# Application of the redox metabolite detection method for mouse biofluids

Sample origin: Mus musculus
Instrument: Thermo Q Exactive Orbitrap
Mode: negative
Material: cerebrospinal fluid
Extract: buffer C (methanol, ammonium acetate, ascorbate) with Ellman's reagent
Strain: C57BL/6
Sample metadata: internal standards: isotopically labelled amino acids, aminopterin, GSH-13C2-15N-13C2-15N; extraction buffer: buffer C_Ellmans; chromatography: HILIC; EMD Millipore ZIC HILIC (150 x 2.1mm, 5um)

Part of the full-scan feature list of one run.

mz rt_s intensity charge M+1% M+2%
378.023 134 1.1e5 - - -
394.966 134 7.9e4 - - -
257.982 134 4.4e4 - - -
289.932 134 4.3e4 - - -
76.970 134 3.0e5 - - -
346.051 134 2.9e5 1 13 -
197.996 134 2.6e5 1 13 25
302.061 134 1.7e5 1 21 -
182.010 134 1.1e5 - - -
86.000 134 1.1e5 - - -
214.018 134 9.3e4 - - -
184.020 134 6.5e4 - - -
198.954 134 6.2e4 - - -
517.989 134 5.9e4 - - -
170.985 134 4.6e4 - - -
182.964 134 4.3e4 - - -
154.006 134 4.2e4 - - -
393.981 135 1.4e5 - - -
226.181 136 7.3e4 - - -
207.058 136 5.9e4 - - -
348.001 136 5.0e4 - - -
261.946 136 4.9e4 - - -
259.948 136 4.0e4 - - -
152.035 136 3.8e4 - - -
89.043 136 3.6e4 - - -
260.493 137 5.4e4 - - -
320.896 137 4.2e4 - - -
295.898 138 1.1e5 - - -
129.092 139 5.9e5 1 8 -
312.055 139 9.2e4 1 17 -
93.001 139 5.4e4 - - -
225.008 139 4.3e4 - - -
109.041 139 3.9e4 - - -
297.895 139 3.8e4 - - -
150.020 139 3.6e4 - - -
138.020 140 6.0e5 - - -
547.953 140 1.5e5 1 29 -
632.972 140 1.1e5 1 27 12
307.960 140 1.1e5 - - -
228.160 140 9.9e4 - - -
